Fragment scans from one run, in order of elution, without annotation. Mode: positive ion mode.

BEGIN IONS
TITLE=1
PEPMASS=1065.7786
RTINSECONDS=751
133.0871 9
177.1128 6
245.2252 7
263.2369 19
264.2411 6
307.2635 100
308.2679 17
309.2733 8
351.2886 5
614.3938 8
614.8981 4
745.4242 4
921.5229 12
922.5278 7
927.6417 4
1061.7546 6
1062.2518 5
1062.7666 10
1063.2725 4
1063.7412 10
1064.0604 12
END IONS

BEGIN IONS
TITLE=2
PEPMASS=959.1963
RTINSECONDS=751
123.1195 4
177.1077 5
195.1260 5
245.2265 10
263.2347 14
307.2630 77
308.2658 14
309.2668 6
443.3849 4
677.9685 6
818.0751 4
959.2032 100
END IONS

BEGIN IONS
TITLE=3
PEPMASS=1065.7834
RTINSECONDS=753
89.0590 4
133.0838 6
177.1159 5
245.2291 9
263.2379 30
264.2407 4
307.2639 100
308.2702 15
309.2733 8
614.3940 5
614.8954 5
615.4033 7
921.5286 17
922.5236 8
928.1335 5
1061.7598 12
1062.2589 9
1062.7488 7
1063.2723 8
1063.7427 12
1064.0635 20
END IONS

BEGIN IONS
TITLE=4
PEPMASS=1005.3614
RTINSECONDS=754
133.0895 7
177.1148 8
188.1078 5
195.1247 5
245.2265 12
263.2357 15
283.1716 5
289.2490 6
307.2635 100
308.2653 20
629.4230 5
904.5424 5
1001.7162 44
1002.2212 56
1002.7225 70
1003.2319 60
1003.7312 46
1005.3618 47
END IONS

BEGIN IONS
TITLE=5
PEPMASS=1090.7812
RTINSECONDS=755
133.0856 9
153.1271 3
177.1113 4
188.1050 3
210.1180 4
245.2256 7
263.2365 18
264.2408 7
307.2635 67
308.2656 15
309.2743 6
429.2917 3
636.4073 4
877.5198 3
949.6559 4
965.5542 8
966.5566 4
1087.2740 3
1087.4259 5
1087.7588 5
1088.0867 3
1088.2980 3
1088.3977 4
1088.7954 4
1090.7748 100
END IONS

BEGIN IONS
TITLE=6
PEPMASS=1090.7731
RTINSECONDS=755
97.1004 3
123.1166 3
133.0894 7
161.1322 3
177.1092 3
239.1492 4
245.2254 7
246.2285 6
263.2374 10
283.2642 3
289.2551 3
307.2648 61
308.2658 17
309.2768 7
311.2969 5
351.2881 3
636.4128 4
636.9090 4
809.5318 3
833.4644 3
965.5485 12
966.5482 3
1087.3982 4
1087.7367 5
1088.4249 3
1088.7683 3
1089.2662 3
1090.7729 100
END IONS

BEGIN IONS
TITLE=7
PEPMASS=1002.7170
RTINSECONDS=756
133.0857 19
239.1470 11
245.2270 6
263.2365 12
264.2414 5
283.1754 4
307.2632 100
308.2661 22
309.2710 9
311.2924 7
351.2872 6
586.4051 6
789.4442 9
875.5644 4
999.6969 5
1000.3712 5
1002.7194 99
END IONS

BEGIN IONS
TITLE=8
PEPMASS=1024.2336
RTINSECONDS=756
95.0861 2
133.0853 6
137.1361 2
144.0766 2
147.1181 2
175.1502 2
177.1111 3
195.1253 3
210.1181 2
245.2282 5
263.2363 9
264.2415 2
283.1731 3
307.2629 44
308.2654 9
309.2709 3
570.3668 4
570.8553 2
571.3623 2
581.3594 3
581.8545 3
627.5112 2
721.4859 3
721.9757 2
833.4698 7
834.4767 4
877.4956 4
883.6137 3
884.1089 2
1020.0373 6
1020.3694 14
1020.7100 17
1021.0311 4
1021.3830 2
1024.2307 100
END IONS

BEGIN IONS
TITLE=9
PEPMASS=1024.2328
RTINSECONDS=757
89.0620 3
133.0869 6
144.0776 2
177.1107 3
239.1499 2
245.2231 5
263.2339 7
307.2625 56
308.2684 11
309.2727 2
570.3730 3
581.8568 3
613.3517 2
627.4991 3
833.4690 10
834.4814 3
877.5098 3
883.6139 3
1020.0435 7
1020.3705 10
1020.7043 10
1021.0469 6
1021.3757 4
1021.7029 3
1024.2313 100
END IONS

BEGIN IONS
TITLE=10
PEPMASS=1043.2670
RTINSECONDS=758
109.1006 7
133.0888 13
144.0774 6
177.1137 4
239.1513 4
245.2270 14
254.1446 5
263.2365 36
289.2523 5
307.2634 100
308.2668 25
309.2784 6
311.2936 14
325.2770 4
363.2410 5
592.3793 9
592.8823 7
593.3834 5
603.3691 7
603.8724 4
745.4270 4
877.5005 28
878.5089 10
879.5045 4
906.1302 7
921.5137 6
1039.2277 5
1039.7291 6
1040.2455 6
1040.7141 5
1040.7562 6
END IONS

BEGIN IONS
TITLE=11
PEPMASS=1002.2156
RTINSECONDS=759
89.0606 7
97.1050 4
123.1151 5
133.0845 11
177.1149 6
195.1213 5
239.1509 8
245.2288 12
263.2371 20
264.2429 6
283.1754 4
307.2628 100
308.2671 25
309.2785 6
327.2058 5
351.2913 5
585.3976 6
627.5092 5
629.4393 4
789.4461 10
790.4542 5
833.4625 5
905.0513 7
905.5571 8
1000.7137 6
1002.2266 69
END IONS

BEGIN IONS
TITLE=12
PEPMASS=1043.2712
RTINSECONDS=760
89.0610 9
133.0907 8
166.0928 7
177.1116 7
210.1162 5
245.2253 12
263.2392 19
264.2455 5
307.2642 100
308.2657 27
309.2754 7
311.2929 14
351.2886 6
592.3804 9
592.8788 6
603.3768 4
701.3929 5
877.4948 25
878.5016 9
906.6274 4
921.5353 4
1039.7518 10
1040.0457 5
END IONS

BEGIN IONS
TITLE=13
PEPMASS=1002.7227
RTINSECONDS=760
89.0604 9
133.0880 15
144.0788 8
166.0895 5
177.1118 7
195.1188 7
239.1527 7
245.2286 16
263.2369 23
264.2403 5
281.2440 4
283.1790 6
307.2632 100
308.2662 25
309.2740 13
559.3307 5
789.4464 8
790.4381 6
875.5758 5
999.7006 9
1000.7188 5
1002.7252 94
END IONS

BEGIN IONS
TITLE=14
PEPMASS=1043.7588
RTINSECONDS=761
133.0870 11
166.0898 9
177.1155 6
179.1422 4
188.1053 6
210.1158 4
245.2283 14
263.2370 22
264.2383 5
307.2634 100
308.2689 19
309.2794 5
311.2930 15
592.3748 7
592.8893 4
603.3677 5
877.4962 26
878.5064 7
879.5029 5
906.1357 5
921.5227 4
1039.7534 4
END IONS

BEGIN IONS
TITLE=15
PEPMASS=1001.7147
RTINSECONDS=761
89.0613 6
133.0879 7
151.1119 5
161.1341 6
177.1151 5
195.1287 5
239.1431 5
245.2255 11
263.2375 15
264.2426 6
283.1711 7
307.2637 100
308.2665 27
309.2744 6
310.2810 5
585.3981 5
789.4463 8
821.6058 4
831.5461 6
904.5435 6
999.7056 5
1001.7200 56
END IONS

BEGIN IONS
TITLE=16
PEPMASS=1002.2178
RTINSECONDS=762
109.1003 5
133.0858 9
177.1118 5
195.1286 4
239.1483 5
245.2215 10
263.2371 21
307.2633 100
308.2676 27
309.2754 6
789.4294 9
905.0557 4
1002.2181 63
END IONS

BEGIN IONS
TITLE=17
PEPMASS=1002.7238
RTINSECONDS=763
89.0629 6
109.1020 6
123.1193 5
133.0874 5
135.1186 4
149.1316 4
195.1247 4
239.1510 5
245.2266 7
263.2404 14
307.2621 100
308.2666 22
309.2755 4
548.3596 6
585.3910 4
789.4274 7
790.4352 4
833.4795 4
904.5428 7
905.5469 4
999.6960 9
1000.7104 4
1002.7277 88
END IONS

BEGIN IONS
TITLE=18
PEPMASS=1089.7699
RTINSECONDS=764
89.0587 5
133.0847 7
166.0903 4
177.1130 4
179.1774 3
245.2276 10
263.2384 16
283.2596 4
307.2639 77
308.2672 19
309.2782 4
525.2850 5
636.3930 3
949.6608 3
965.5695 7
966.5570 7
1085.7660 4
1086.2898 7
1087.0851 4
1087.4088 5
1087.7632 5
1089.7728 100
END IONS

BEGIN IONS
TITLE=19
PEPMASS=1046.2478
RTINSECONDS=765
95.0876 2
133.0880 4
161.1331 2
163.1505 2
177.1126 2
179.1789 2
188.1058 2
245.2248 5
263.2368 9
264.2394 1
307.2617 36
308.2671 10
309.2746 2
311.2934 6
312.2963 1
325.2752 2
592.3865 3
592.8867 3
603.3742 3
603.8674 2
745.4200 2
789.4413 1
877.5062 10
878.5052 4
906.1404 2
1043.3726 2
1043.7075 2
1046.2469 100
END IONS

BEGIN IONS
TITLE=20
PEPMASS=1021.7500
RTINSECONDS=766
89.0626 5
133.0872 8
144.0765 8
245.2228 16
263.2345 18
264.2409 7
281.2516 5
307.2637 100
308.2682 25
309.2740 9
325.2719 6
570.3696 8
581.3560 8
581.8544 7
627.4927 4
833.4755 20
834.4765 10
835.4685 5
877.5076 7
883.6095 4
1019.7016 22
1020.0426 33
END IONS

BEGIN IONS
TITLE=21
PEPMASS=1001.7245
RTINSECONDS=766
89.0623 4
109.0997 5
133.0862 12
137.1321 4
151.1123 5
177.1097 4
245.2274 14
246.2275 5
263.2364 18
264.2400 4
307.2625 100
308.2643 31
309.2778 6
699.4773 4
789.4459 8
790.4483 5
862.0970 5
904.5363 4
905.0408 5
1001.7156 67
END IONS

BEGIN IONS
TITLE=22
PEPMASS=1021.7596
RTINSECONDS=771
95.0872 6
133.0852 7
151.1506 5
177.1116 6
207.1773 4
245.2238 12
246.2266 5
263.2373 28
264.2446 5
307.2639 100
308.2643 20
309.2734 8
363.2475 4
570.3727 6
581.3535 9
657.3666 5
701.3941 5
833.4688 25
834.4728 11
877.5016 7
883.6111 4
884.1221 5
1019.7054 17
1020.0397 27
END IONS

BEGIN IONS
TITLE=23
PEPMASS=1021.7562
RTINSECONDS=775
89.0595 8
95.0866 5
133.0858 8
151.1092 4
165.1683 4
177.1108 7
188.1023 9
245.2273 15
263.2368 33
264.2365 4
307.2627 100
308.2670 29
309.2778 6
311.2958 5
351.2875 4
570.3697 7
570.8620 7
581.3530 8
627.5010 4
657.3666 4
833.4673 32
834.4758 15
835.4845 5
877.4968 5
878.5057 5
1017.7214 4
1019.7059 16
1020.0342 32
END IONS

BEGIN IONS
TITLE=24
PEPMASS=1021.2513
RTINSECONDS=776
89.0610 5
95.0877 6
133.0858 18
166.0898 4
177.1105 4
188.1018 6
189.1635 5
245.2265 24
263.2361 29
264.2434 4
307.2636 100
308.2656 21
309.2759 5
311.2971 4
325.2746 5
570.3597 8
570.8715 7
581.3515 7
627.4972 6
833.4740 23
834.4734 11
877.5056 4
1017.7317 5
1019.7074 14
END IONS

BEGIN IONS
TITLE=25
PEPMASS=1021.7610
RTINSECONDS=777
133.0880 11
163.1467 5
177.1116 7
239.1518 4
245.2263 11
263.2376 27
264.2395 7
289.2500 4
307.2633 100
308.2656 19
309.2738 11
311.2994 6
570.3716 11
581.3597 12
833.4731 25
834.4713 11
877.5044 6
1019.6977 12
1020.0403 32
END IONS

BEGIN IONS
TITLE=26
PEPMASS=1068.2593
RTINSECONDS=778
89.0609 3
109.1034 3
123.1172 2
133.0860 5
151.1495 2
166.0875 3
188.1019 4
210.1125 2
245.2248 7
246.2303 2
263.2361 12
264.2408 4
307.2127 3
307.2623 55
308.2687 19
309.2748 6
325.2766 2
614.3980 4
614.8932 3
788.0135 3
921.5203 9
922.5308 5
927.6456 3
928.1379 3
1064.0667 2
1064.3961 6
1064.7241 4
1065.0658 5
1066.2875 3
1068.2589 100
END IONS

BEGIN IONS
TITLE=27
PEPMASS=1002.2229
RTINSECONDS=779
89.0592 5
133.0848 8
177.1126 6
245.2282 12
263.2371 18
264.2408 6
307.2618 100
308.2671 21
548.3581 5
559.3441 6
789.4410 13
790.4505 5
905.0533 4
1002.2183 96
END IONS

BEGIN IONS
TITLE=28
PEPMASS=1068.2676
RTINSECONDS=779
133.0858 6
144.0790 4
188.1018 3
245.2230 6
263.2379 17
307.2636 58
308.2643 14
309.2718 4
614.3940 3
614.8934 3
615.3905 2
921.5198 8
922.4930 3
922.5427 4
927.6363 2
928.1373 3
1064.0587 3
1064.3971 6
1064.7314 6
1065.0723 5
1065.3958 2
1066.2722 2
1068.2609 100
END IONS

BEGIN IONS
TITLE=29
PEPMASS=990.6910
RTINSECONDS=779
109.1015 4
133.0853 14
177.1125 10
195.1252 6
239.1502 6
245.2239 15
263.2364 16
264.2398 4
307.2626 100
308.2654 17
309.2719 6
629.4294 5
789.4547 4
821.6199 5
865.6427 4
882.5351 5
883.0370 7
988.7148 4
990.6860 61
END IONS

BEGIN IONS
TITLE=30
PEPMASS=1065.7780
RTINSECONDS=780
133.0861 12
177.1120 7
188.1024 7
245.2285 13
263.2359 18
264.2373 6
307.2635 100
308.2674 20
351.2891 5
614.3961 5
787.5352 6
921.5253 8
922.5262 5
1061.7551 14
1062.2598 18
1062.7588 8
1063.2550 7
1063.7217 13
1064.0662 23
1065.7714 4
END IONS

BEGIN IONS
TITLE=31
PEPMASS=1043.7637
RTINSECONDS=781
109.1016 4
133.0856 11
161.1348 5
177.1111 5
245.2285 12
263.2358 25
307.2632 100
308.2646 20
309.2768 7
311.2939 11
325.2754 4
363.2428 4
592.3817 6
592.8779 4
877.4958 19
878.4951 4
921.5153 5
1039.7261 7
1040.2561 5
END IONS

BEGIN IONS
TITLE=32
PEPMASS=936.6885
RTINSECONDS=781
89.0595 4
95.0881 5
105.0693 4
123.1185 5
195.1219 4
245.2253 6
263.2361 14
307.2620 100
308.2666 23
309.2765 11
333.2807 5
635.4460 4
655.4362 11
795.5665 7
796.5637 5
865.6237 5
936.6790 95
END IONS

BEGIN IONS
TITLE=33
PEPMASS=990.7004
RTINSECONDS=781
89.0605 6
133.0854 7
161.1352 5
177.1127 6
195.1228 6
239.1417 4
245.2252 8
263.2386 19
307.2633 100
308.2663 21
327.2021 6
865.6426 5
988.7179 4
990.6920 54
END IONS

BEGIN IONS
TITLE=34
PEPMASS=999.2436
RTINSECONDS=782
133.0857 13
177.1128 8
195.1218 7
239.1494 6
245.2272 14
263.2379 20
264.2388 5
307.2626 100
308.2650 22
629.4245 5
789.4469 11
790.4506 5
995.6858 7
END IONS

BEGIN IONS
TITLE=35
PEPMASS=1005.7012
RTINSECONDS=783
89.0606 4
133.0875 12
239.1463 5
245.2267 8
263.2380 15
283.1735 4
307.2629 75
308.2668 19
904.5406 5
905.0465 5
1001.7171 41
1002.2181 100
1002.7228 97
1003.2270 61
1003.7266 34
1005.6950 57
END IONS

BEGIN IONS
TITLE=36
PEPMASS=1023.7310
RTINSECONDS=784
133.0881 7
245.2263 9
263.2361 18
264.2408 5
307.2631 87
308.2656 22
309.2739 4
311.2921 5
570.3662 6
570.8690 5
581.3571 4
833.4736 20
834.4751 10
877.4954 5
1019.6992 15
1020.0342 30
1020.3696 39
1020.7061 27
1021.0423 15
1021.3766 6
1023.7310 100
END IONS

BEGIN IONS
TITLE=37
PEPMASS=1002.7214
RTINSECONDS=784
133.0864 11
177.1116 6
195.1221 5
239.1498 5
245.2260 10
263.2374 21
283.1736 6
307.2633 100
308.2671 21
585.3965 5
789.4421 11
905.0502 4
1002.7221 57
END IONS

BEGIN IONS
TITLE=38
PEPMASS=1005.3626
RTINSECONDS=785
89.0613 5
133.0862 12
177.1128 6
195.1210 5
239.1492 8
245.2258 8
263.2373 15
283.1747 6
307.2631 100
308.2665 22
309.2764 4
585.3962 6
629.4176 4
904.5532 4
905.0527 5
1001.7182 52
1002.2205 73
1002.7222 72
1003.2255 47
1003.7271 27
1005.3607 72
END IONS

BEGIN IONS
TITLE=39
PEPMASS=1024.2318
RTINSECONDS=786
89.0608 4
133.0861 9
177.1131 5
245.2265 10
263.2377 18
264.2380 4
307.2629 91
308.2659 20
309.2764 5
311.2947 7
570.3660 6
833.4705 17
834.4723 8
877.4988 4
1020.0374 18
1020.3691 30
1020.7065 30
1021.0389 17
1021.3753 9
1024.2327 100
END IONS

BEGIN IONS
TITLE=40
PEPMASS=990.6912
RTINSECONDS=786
133.0863 12
177.1117 6
195.1236 5
239.1486 5
245.2269 9
263.2375 16
307.2629 100
308.2666 21
309.2758 6
821.6105 5
865.6342 5
882.5356 7
883.0360 5
990.6864 64
END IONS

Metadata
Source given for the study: food metagenome
Mass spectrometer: maXis
Run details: material: beverage; extract: ethanol-water; method: C18 reverse phase, positive ESI, maXis Impact HD
Project: GFOP - Food - Plate1-26;28
Keywords: Food, Global FoodOmics, GFOP, Beverage
